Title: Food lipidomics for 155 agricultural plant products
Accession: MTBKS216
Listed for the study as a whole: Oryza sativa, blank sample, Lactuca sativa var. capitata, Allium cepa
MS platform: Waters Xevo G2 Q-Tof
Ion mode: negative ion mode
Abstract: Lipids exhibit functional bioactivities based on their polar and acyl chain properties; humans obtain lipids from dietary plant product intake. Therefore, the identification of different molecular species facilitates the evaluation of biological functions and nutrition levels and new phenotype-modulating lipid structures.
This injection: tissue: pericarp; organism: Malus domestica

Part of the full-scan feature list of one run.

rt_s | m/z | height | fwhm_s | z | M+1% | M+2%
295 | 573.455 | 5.5e2 | 4 | - | - | -
295 | 197.809 | 4.4e2 | 7 | - | - | -
296 | 815.566 | 4.8e2 | 3 | - | - | -
296 | 711.594 | 3.1e2 | 3 | - | - | -
296 | 507.445 | 1.4e2 | 2 | - | - | -
296 | 101.933 | 2.9e2 | 1 | - | - | -
296 | 820.557 | 2.8e2 | 4 | - | - | -
296 | 1261.743 | 1.3e2 | 3 | - | - | -
296 | 831.602 | 6.0e2 | 4 | - | - | -
296 | 833.623 | 6.1e2 | 2 | - | - | -
296 | 847.575 | 3.0e2 | 3 | - | - | -
296 | 574.458 | 2.8e2 | 3 | - | - | -
296 | 840.584 | 1.3e2 | 3 | - | - | -
297 | 121.043 | 1.3e2 | 1 | - | - | -
297 | 466.433 | 3.9e2 | 3 | - | - | -
297 | 187.946 | 1.4e2 | 2 | - | - | -
297 | 101.936 | 1.2e2 | 1 | - | - | -
297 | 534.418 | 1.1e2 | 3 | - | - | -
297 | 850.595 | 1.0e2 | 2 | - | - | -
297 | 159.975 | 2.3e2 | 7 | - | - | -
297 | 1259.725 | 2.3e2 | 3 | - | - | -
297 | 781.603 | 2.0e2 | 4 | - | - | -
297 | 803.571 | 1.5e2 | 3 | - | - | -
297 | 134.895 | 1.2e2 | 3 | - | - | -
298 | 672.469 | 3.6e2 | 1 | - | - | -
298 | 780.597 | 1.9e2 | 2 | - | - | -
298 | 738.615 | 1.0e2 | 3 | - | - | -
298 | 737.601 | 3.8e2 | 1 | - | - | -
298 | 834.610 | 3.5e2 | 3 | - | - | -
298 | 860.636 | 2.7e2 | 2 | - | - | -
298 | 743.560 | 3.1e2 | 3 | - | - | -
298 | 862.655 | 3.3e2 | 3 | - | - | -
298 | 859.633 | 3.0e2 | 7 | - | - | -
298 | 533.424 | 1.6e2 | 3 | - | - | -
298 | 146.964 | 1.1e2 | 3 | - | - | -
299 | 101.934 | 3.1e2 | 4 | - | - | -
299 | 822.570 | 2.6e2 | 2 | - | - | -
299 | 835.612 | 2.3e2 | 1 | - | - | -
299 | 779.609 | 2.3e2 | 2 | - | - | -
299 | 147.029 | 3.8e2 | 6 | - | - | -
299 | 710.584 | 3.8e2 | 2 | - | - | -
299 | 781.603 | 2.0e2 | 4 | - | - | -
299 | 669.452 | 4.4e2 | 4 | - | - | -
299 | 299.202 | 4.4e2 | 4 | - | - | -
299 | 136.051 | 1.3e2 | 4 | - | - | -
299 | 318.721 | 1.2e2 | 2 | - | - | -
300 | 561.487 | 5.3e2 | 4 | - | - | -
300 | 696.469 | 3.9e2 | 10 | - | - | -
300 | 144.883 | 2.7e2 | 5 | - | - | -
300 | 142.882 | 1.8e2 | 3 | - | - | -
300 | 124.052 | 1.7e2 | 6 | - | - | -
300 | 826.569 | 2.3e2 | 5 | - | - | -
300 | 693.452 | 1.6e2 | 6 | - | - | -
300 | 148.055 | 2.3e2 | 3 | - | - | -
301 | 843.609 | 4.5e2 | 4 | - | - | -
301 | 147.033 | 4.1e2 | 5 | - | - | -
301 | 137.032 | 1.1e2 | 4 | - | - | -
301 | 197.807 | 2.8e2 | 5 | - | - | -
301 | 495.445 | 1.0e2 | 4 | - | - | -
302 | 535.384 | 5.2e2 | 4 | - | - | -
302 | 453.434 | 4.2e2 | 4 | - | - | -
302 | 697.479 | 4.0e2 | 5 | - | - | -
303 | 691.433 | 1.7e2 | 10 | - | - | -
303 | 963.678 | 1.5e2 | 5 | - | - | -
303 | 400.364 | 1.5e2 | 3 | - | - | -
304 | 944.674 | 1.3e2 | 3 | - | - | -
304 | 815.561 | 5.5e2 | 2 | - | - | -
304 | 946.597 | 3.9e2 | 3 | - | - | -
304 | 927.640 | 3.4e2 | 5 | - | - | -
304 | 577.489 | 1.5e2 | 2 | - | - | -
305 | 926.606 | 6.1e2 | 3 | - | - | -
305 | 219.847 | 2.4e2 | 6 | - | - | -
305 | 399.364 | 4.7e2 | 5 | - | - | -
305 | 834.587 | 2.5e2 | 3 | - | - | -
305 | 143.033 | 2.1e2 | 4 | - | - | -
305 | 320.712 | 2.1e2 | 3 | - | - | -
305 | 822.579 | 1.7e2 | 4 | - | - | -
306 | 859.621 | 4.0e2 | 3 | - | - | -
306 | 731.564 | 3.8e2 | 4 | - | - | -
306 | 134.896 | 2.0e2 | 5 | - | - | -
306 | 802.576 | 1.8e2 | 3 | - | - | -
306 | 833.602 | 3.0e2 | 1 | - | - | -
306 | 142.883 | 2.4e2 | 5 | - | - | -
306 | 855.532 | 2.2e2 | 4 | - | - | -
306 | 147.028 | 3.8e2 | 4 | - | - | -
306 | 144.882 | 2.9e2 | 5 | - | - | -
306 | 815.579 | 1.7e2 | 2 | - | - | -
306 | 130.042 | 1.1e2 | 3 | - | - | -
307 | 320.717 | 3.9e2 | 2 | - | - | -
307 | 848.601 | 3.4e2 | 1 | - | - | -
307 | 159.978 | 2.2e2 | 3 | - | - | -
307 | 191.020 | 1.9e2 | 3 | - | - | -
307 | 860.606 | 1.5e2 | 2 | - | - | -
307 | 830.590 | 5.5e2 | 5 | - | - | -
307 | 671.467 | 5.8e2 | 4 | - | - | -
307 | 828.569 | 2.0e2 | 2 | - | - | -
307 | 844.603 | 1.4e2 | 3 | - | - | -
307 | 561.485 | 3.7e2 | 5 | - | - | -
308 | 875.612 | 3.2e2 | 2 | - | - | -
308 | 466.440 | 1.7e2 | 2 | - | - | -
308 | 842.585 | 5.3e2 | 4 | - | - | -
308 | 723.536 | 4.8e2 | 2 | - | - | -
308 | 107.025 | 2.8e2 | 1 | - | - | -
308 | 831.605 | 2.4e2 | 2 | - | - | -
308 | 221.843 | 1.4e2 | 3 | - | - | -
308 | 231.929 | 1.2e2 | 2 | - | - | -
308 | 150.068 | 1.1e2 | 2 | - | - | -
308 | 485.288 | 2.3e2 | 2 | - | - | -
308 | 148.047 | 1.4e2 | 2 | - | - | -
309 | 115.005 | 4.6e2 | 3 | - | - | -
309 | 814.559 | 2.8e2 | 3 | - | - | -
309 | 831.624 | 3.9e2 | 2 | - | - | -
309 | 876.612 | 2.7e2 | 2 | - | - | -
309 | 860.623 | 4.4e2 | 3 | - | - | -
309 | 322.720 | 3.5e2 | 1 | - | - | -
309 | 849.595 | 1.9e2 | 3 | - | - | -
309 | 669.456 | 3.1e2 | 5 | - | - | -
309 | 843.590 | 3.0e2 | 4 | - | - | -
309 | 724.539 | 2.1e2 | 3 | - | - | -
309 | 134.037 | 1.8e2 | 3 | - | - | -
309 | 110.036 | 1.1e2 | 3 | - | - | -
310 | 599.526 | 4.9e2 | 2 | - | - | -
310 | 627.543 | 4.8e2 | 2 | - | - | -
310 | 664.527 | 3.8e2 | 1 | - | - | -
310 | 826.576 | 3.2e2 | 3 | - | - | -
310 | 515.403 | 2.2e2 | 2 | - | - | -
310 | 134.895 | 2.2e2 | 2 | - | - | -
310 | 116.930 | 2.0e2 | 2 | - | - | -
310 | 826.556 | 2.7e2 | 3 | - | - | -
310 | 146.965 | 2.0e2 | 1 | - | - | -
310 | 774.576 | 5.6e2 | 3 | 1 | 60 | -
310 | 653.497 | 4.8e2 | 6 | 1 | 46 | 32
310 | 749.566 | 2.1e2 | 2 | - | - | -
310 | 669.459 | 4.5e2 | 1 | - | - | -
310 | 695.465 | 4.4e2 | 2 | - | - | -
310 | 652.596 | 3.9e2 | 3 | - | - | -
310 | 199.808 | 2.7e2 | 4 | - | - | -
310 | 611.571 | 2.4e2 | 3 | - | - | -
310 | 555.435 | 1.8e2 | 3 | - | - | -
310 | 804.581 | 1.6e2 | 3 | - | - | -
310 | 778.353 | 1.4e2 | 5 | - | - | -
311 | 195.812 | 4.3e2 | 6 | - | - | -
311 | 747.548 | 5.6e2 | 3 | - | - | -
311 | 322.715 | 4.1e2 | 3 | - | - | -
311 | 812.584 | 3.9e2 | 4 | - | - | -
311 | 832.600 | 2.6e2 | 3 | - | - | -
311 | 324.713 | 1.5e2 | 5 | - | - | -
312 | 698.592 | 5.6e2 | 6 | - | - | -
312 | 860.644 | 4.0e2 | 3 | - | - | -
312 | 453.434 | 3.8e2 | 4 | - | - | -
312 | 299.196 | 3.4e2 | 6 | - | - | -
312 | 716.591 | 3.1e2 | 5 | - | - | -
312 | 121.038 | 1.7e2 | 6 | - | - | -
313 | 556.238 | 3.0e2 | 5 | - | - | -
313 | 813.576 | 2.3e2 | 4 | - | - | -
313 | 791.787 | 4.5e2 | 4 | - | - | -
313 | 893.718 | 3.2e2 | 5 | - | - | -
313 | 148.051 | 3.2e2 | 6 | - | - | -
313 | 101.938 | 1.1e2 | 8 | - | - | -
314 | 144.878 | 3.3e2 | 10 | - | - | -
314 | 219.847 | 1.8e2 | 5 | - | - | -
314 | 802.572 | 1.6e2 | 5 | - | - | -
315 | 895.809 | 2.9e2 | 5 | - | - | -
315 | 993.740 | 1.2e2 | 4 | - | - | -
316 | 960.607 | 2.9e2 | 2 | - | - | -
316 | 697.477 | 2.1e2 | 4 | - | - | -
317 | 134.039 | 1.8e2 | 5 | - | - | -
317 | 934.713 | 1.4e2 | 4 | - | - | -
317 | 130.047 | 1.2e2 | 4 | - | - | -
317 | 468.444 | 5.4e2 | 4 | - | - | -
317 | 957.657 | 3.3e2 | 5 | - | - | -
317 | 845.690 | 2.2e2 | 4 | - | - | -
318 | 785.585 | 2.6e2 | 6 | - | - | -
318 | 843.576 | 1.7e2 | 4 | - | - | -
318 | 299.201 | 2.6e2 | 2 | - | - | -
318 | 1046.732 | 1.9e2 | 3 | - | - | -
319 | 101.934 | 1.8e2 | 3 | - | - | -
320 | 859.634 | 4.6e2 | 4 | - | - | -
320 | 1004.679 | 4.0e2 | 4 | - | - | -
320 | 958.690 | 2.8e2 | 2 | - | - | -
320 | 831.589 | 1.9e2 | 4 | - | - | -
320 | 320.714 | 2.9e2 | 10 | - | - | -
320 | 784.597 | 5.6e2 | 2 | - | - | -
320 | 413.378 | 2.4e2 | 2 | - | - | -
320 | 926.725 | 2.2e2 | 2 | - | - | -
320 | 928.728 | 1.8e2 | 2 | - | - | -
320 | 696.465 | 1.7e2 | 3 | - | - | -
320 | 396.396 | 3.4e2 | 2 | - | - | -
320 | 219.844 | 2.6e2 | 3 | - | - | -
320 | 783.599 | 2.1e2 | 4 | - | - | -
320 | 960.637 | 2.0e2 | 3 | - | - | -
320 | 138.015 | 1.2e2 | 2 | - | - | -
320 | 106.044 | 1.1e2 | 2 | - | - | -
321 | 669.459 | 4.0e2 | 2 | - | - | -
321 | 517.428 | 3.5e2 | 2 | - | - | -
321 | 940.656 | 3.5e2 | 2 | - | - | -
321 | 122.035 | 1.4e2 | 2 | - | - | -
321 | 144.924 | 1.9e2 | 4 | - | - | -
321 | 101.930 | 1.8e2 | 2 | - | - | -
321 | 197.808 | 3.8e2 | 4 | - | - | -
321 | 199.806 | 2.3e2 | 2 | - | - | -
321 | 830.604 | 4.3e2 | 3 | - | - | -
321 | 421.415 | 3.3e2 | 1 | - | - | -
321 | 781.617 | 1.2e2 | 3 | - | - | -
322 | 875.628 | 2.7e2 | 1 | - | - | -
322 | 134.895 | 1.8e2 | 2 | - | - | -
322 | 148.051 | 2.9e2 | 2 | - | - | -
323 | 500.425 | 5.1e2 | 2 | - | - | -
323 | 322.713 | 2.3e2 | 2 | - | - | -
323 | 802.578 | 2.0e2 | 2 | - | - | -
323 | 691.446 | 2.6e2 | 4 | - | - | -
323 | 536.478 | 2.5e2 | 4 | - | - | -
324 | 535.474 | 3.8e2 | 3 | - | - | -
324 | 144.884 | 2.6e2 | 2 | - | - | -
324 | 299.203 | 4.4e2 | 10 | - | - | -
324 | 664.506 | 2.2e2 | 2 | - | - | -
324 | 257.816 | 1.8e2 | 3 | - | - | -
324 | 197.810 | 5.2e2 | 7 | - | - | -
324 | 219.852 | 2.4e2 | 2 | - | - | -
324 | 765.630 | 3.4e2 | 1 | - | - | -
324 | 134.897 | 2.3e2 | 2 | - | - | -
324 | 672.571 | 2.3e2 | 2 | - | - | -
324 | 106.041 | 1.4e2 | 6 | - | - | -
325 | 872.650 | 5.3e2 | 2 | - | - | -
325 | 121.039 | 2.7e2 | 2 | - | - | -
325 | 255.824 | 2.6e2 | 2 | - | - | -
325 | 683.595 | 1.9e2 | 4 | - | - | -
325 | 481.465 | 3.1e2 | 3 | - | - | -
325 | 136.889 | 1.5e2 | 2 | - | - | -
325 | 830.605 | 2.2e2 | 3 | - | - | -
325 | 180.862 | 2.1e2 | 4 | - | - | -
325 | 704.564 | 1.6e2 | 2 | - | - | -
325 | 858.630 | 5.1e2 | 3 | - | - | -
325 | 826.588 | 3.1e2 | 4 | - | - | -
325 | 875.617 | 1.8e2 | 4 | - | - | -
325 | 144.923 | 1.8e2 | 5 | - | - | -
325 | 1064.752 | 1.7e2 | 2 | - | - | -
326 | 147.026 | 5.4e2 | 3 | - | - | -
326 | 862.643 | 4.0e2 | 4 | - | - | -
326 | 863.628 | 3.0e2 | 3 | - | - | -
326 | 599.466 | 2.7e2 | 5 | - | - | -
326 | 221.842 | 2.3e2 | 4 | - | - | -
326 | 147.029 | 4.6e2 | 6 | - | - | -
326 | 796.580 | 4.2e2 | 2 | - | - | -
326 | 663.501 | 4.1e2 | 2 | - | - | -
326 | 101.931 | 1.3e2 | 3 | - | - | -
326 | 115.005 | 4.9e2 | 3 | - | - | -
326 | 729.609 | 4.8e2 | 3 | - | - | -
326 | 712.615 | 2.7e2 | 5 | - | - | -
326 | 730.603 | 2.5e2 | 3 | - | - | -
327 | 702.579 | 4.6e2 | 2 | - | - | -
327 | 467.457 | 4.4e2 | 5 | - | - | -
327 | 871.665 | 3.3e2 | 7 | - | - | -
327 | 812.628 | 3.6e2 | 4 | - | - | -
327 | 516.459 | 2.7e2 | 4 | - | - | -
327 | 859.626 | 2.5e2 | 3 | - | - | -
327 | 802.605 | 2.4e2 | 3 | - | - | -
327 | 144.880 | 2.3e2 | 3 | - | - | -
327 | 707.582 | 2.1e2 | 4 | - | - | -
327 | 217.991 | 1.2e2 | 5 | - | - | -
328 | 860.646 | 5.9e2 | 3 | 1 | 47 | -
328 | 195.810 | 4.7e2 | 3 | - | - | -
328 | 733.436 | 4.4e2 | 4 | - | - | -
328 | 485.287 | 4.3e2 | 4 | - | - | -
328 | 144.883 | 3.8e2 | 4 | - | - | -
328 | 708.557 | 1.3e2 | 4 | - | - | -
328 | 381.376 | 5.9e2 | 3 | - | - | -
328 | 636.452 | 4.7e2 | 3 | - | - | -
328 | 696.470 | 2.4e2 | 6 | - | - | -
328 | 736.302 | 2.4e2 | 3 | - | - | -
328 | 853.692 | 1.9e2 | 3 | - | - | -
329 | 672.571 | 1.2e2 | 3 | - | - | -
329 | 134.899 | 9.9e1 | 3 | - | - | -
329 | 115.001 | 3.5e2 | 3 | - | - | -
330 | 561.457 | 4.6e2 | 6 | - | - | -
330 | 1000.749 | 4.1e2 | 5 | 1 | 56 | -
330 | 671.473 | 3.6e2 | 6 | - | - | -
330 | 123.057 | 2.4e2 | 5 | - | - | -
330 | 665.545 | 1.4e2 | 3 | - | - | -
331 | 1017.689 | 5.8e2 | 7 | - | - | -
332 | 467.451 | 3.3e2 | 3 | - | - | -
332 | 491.448 | 3.0e2 | 3 | - | - | -
332 | 182.837 | 1.5e2 | 3 | - | - | -
332 | 894.661 | 5.8e2 | 3 | 1 | 88 | -
332 | 147.033 | 3.7e2 | 6 | - | - | -
332 | 421.403 | 3.2e2 | 2 | - | - | -
332 | 1050.780 | 1.2e2 | 6 | - | - | -
332 | 883.594 | 1.2e2 | 3 | - | - | -
333 | 219.843 | 1.8e2 | 5 | - | - | -
334 | 896.576 | 4.0e2 | 3 | - | - | -
334 | 481.460 | 1.5e2 | 5 | - | - | -
334 | 109.042 | 3.5e2 | 4 | - | - | -
334 | 669.451 | 2.4e2 | 5 | - | - | -
334 | 866.601 | 2.2e2 | 4 | - | - | -
334 | 136.052 | 1.7e2 | 6 | - | - | -
335 | 121.030 | 4.8e2 | 2 | - | - | -
335 | 568.415 | 1.5e2 | 4 | - | - | -
335 | 473.401 | 1.2e2 | 4 | - | - | -
335 | 615.480 | 4.4e2 | 4 | - | - | -
335 | 159.980 | 3.3e2 | 4 | - | - | -
335 | 137.009 | 2.7e2 | 7 | - | - | -
335 | 144.923 | 2.3e2 | 2 | - | - | -
335 | 655.513 | 2.2e2 | 4 | - | - | -
335 | 134.896 | 1.9e2 | 5 | - | - | -
336 | 195.815 | 2.7e2 | 7 | - | - | -
337 | 979.777 | 1.2e2 | 3 | - | - | -
337 | 199.808 | 6.1e2 | 3 | - | - | -
337 | 200.859 | 1.9e2 | 3 | - | - | -
337 | 672.476 | 1.7e2 | 4 | - | - | -
337 | 887.670 | 1.5e2 | 4 | - | - | -
338 | 219.848 | 2.2e2 | 4 | - | - | -
339 | 523.478 | 3.8e2 | 4 | - | - | -
339 | 669.449 | 3.0e2 | 3 | 1 | 57 | -
339 | 697.474 | 2.6e2 | 2 | - | - | -
339 | 156.981 | 1.5e2 | 1 | - | - | -
339 | 187.943 | 2.8e2 | 4 | - | - | -
340 | 871.618 | 2.8e2 | 4 | - | - | -
340 | 142.884 | 2.5e2 | 3 | - | - | -
340 | 828.594 | 1.6e2 | 2 | - | - | -
340 | 830.610 | 1.3e2 | 3 | - | - | -
340 | 299.209 | 3.1e2 | 5 | - | - | -
340 | 421.408 | 1.0e2 | 1 | - | - | -
340 | 115.003 | 4.6e2 | 2 | - | - | -
340 | 137.036 | 3.4e2 | 2 | - | - | -
340 | 493.457 | 1.8e2 | 2 | - | - | -
340 | 901.665 | 1.3e2 | 2 | - | - | -
340 | 872.641 | 3.3e2 | 2 | - | - | -
340 | 257.823 | 1.3e2 | 2 | - | - | -
341 | 197.807 | 5.4e2 | 3 | - | - | -
341 | 101.936 | 2.3e2 | 3 | - | - | -
341 | 681.626 | 3.9e2 | 3 | - | - | -
341 | 180.842 | 5.5e2 | 2 | - | - | -
341 | 159.975 | 2.4e2 | 4 | - | - | -
341 | 107.026 | 1.5e2 | 3 | - | - | -
341 | 116.925 | 1.4e2 | 2 | - | - | -
341 | 717.601 | 5.6e2 | 5 | - | - | -
341 | 882.655 | 4.2e2 | 2 | 1 | 48 | -
341 | 696.609 | 3.7e2 | 2 | - | - | -
341 | 842.601 | 2.4e2 | 3 | - | - | -
341 | 182.835 | 1.7e2 | 3 | - | - | -
342 | 680.618 | 5.8e2 | 3 | - | - | -
342 | 695.471 | 5.1e2 | 3 | 1 | 33 | -
342 | 884.686 | 4.2e2 | 1 | - | - | -
342 | 744.630 | 3.3e2 | 5 | - | - | -
342 | 106.038 | 1.9e2 | 3 | - | - | -
342 | 124.052 | 1.2e2 | 2 | - | - | -
342 | 481.452 | 2.5e2 | 2 | - | - | -
342 | 745.623 | 2.2e2 | 3 | - | - | -
342 | 691.438 | 1.8e2 | 2 | - | - | -
342 | 898.656 | 1.4e2 | 2 | - | - | -
342 | 976.754 | 4.7e2 | 2 | - | - | -
342 | 219.847 | 3.0e2 | 2 | - | - | -
342 | 199.809 | 2.0e2 | 3 | - | - | -
342 | 146.965 | 1.3e2 | 3 | - | - | -
342 | 169.877 | 1.0e2 | 2 | - | - | -
342 | 840.610 | 5.2e2 | 2 | 1 | 62 | -
342 | 727.629 | 4.8e2 | 3 | - | - | -
342 | 887.654 | 3.7e2 | 4 | - | - | -
342 | 718.601 | 3.5e2 | 4 | - | - | -
342 | 979.788 | 1.4e2 | 4 | - | - | -
343 | 109.038 | 4.7e2 | 2 | - | - | -
343 | 197.808 | 4.6e2 | 4 | - | - | -
343 | 115.005 | 4.1e2 | 3 | - | - | -
343 | 200.865 | 3.2e2 | 2 | - | - | -
343 | 886.654 | 5.6e2 | 11 | - | - | -
343 | 449.441 | 2.6e2 | 4 | - | - | -
343 | 568.347 | 1.5e2 | 8 | - | - | -
344 | 397.399 | 4.0e2 | 6 | - | - | -
344 | 557.459 | 2.6e2 | 4 | - | - | -
344 | 830.587 | 2.0e2 | 7 | - | - | -
344 | 481.464 | 4.6e2 | 5 | - | - | -
344 | 933.712 | 3.5e2 | 6 | - | - | -
344 | 397.391 | 2.0e2 | 4 | - | - | -
344 | 670.463 | 1.6e2 | 5 | - | - | -
345 | 671.473 | 4.7e2 | 9 | - | - | -
345 | 949.783 | 4.4e2 | 5 | - | - | -
345 | 934.702 | 4.1e2 | 4 | - | - | -
345 | 569.346 | 3.0e2 | 4 | - | - | -
345 | 951.785 | 2.5e2 | 4 | - | - | -
345 | 972.708 | 1.4e2 | 6 | - | - | -
346 | 299.200 | 5.1e2 | 4 | - | - | -
346 | 695.464 | 4.8e2 | 5 | - | - | -
346 | 320.719 | 4.8e2 | 6 | - | - | -
346 | 459.399 | 4.7e2 | 4 | - | - | -
346 | 976.720 | 3.8e2 | 3 | - | - | -
346 | 1328.196 | 3.5e2 | 4 | 1 | 51 | -
347 | 908.689 | 6.1e2 | 4 | - | - | -
347 | 669.454 | 5.3e2 | 5 | - | - | -
347 | 134.894 | 3.3e2 | 5 | - | - | -
347 | 139.007 | 2.1e2 | 6 | - | - | -
347 | 573.461 | 2.1e2 | 3 | - | - | -
347 | 461.399 | 2.8e2 | 3 | - | - | -
347 | 940.753 | 2.7e2 | 4 | - | - | -
347 | 571.353 | 2.7e2 | 4 | - | - | -
347 | 1074.742 | 2.3e2 | 5 | - | - | -
347 | 182.836 | 2.3e2 | 4 | - | - | -
347 | 1053.759 | 1.8e2 | 5 | - | - | -
347 | 930.783 | 1.8e2 | 4 | - | - | -
348 | 109.038 | 5.8e2 | 4 | - | - | -
348 | 691.422 | 3.0e2 | 4 | - | - | -
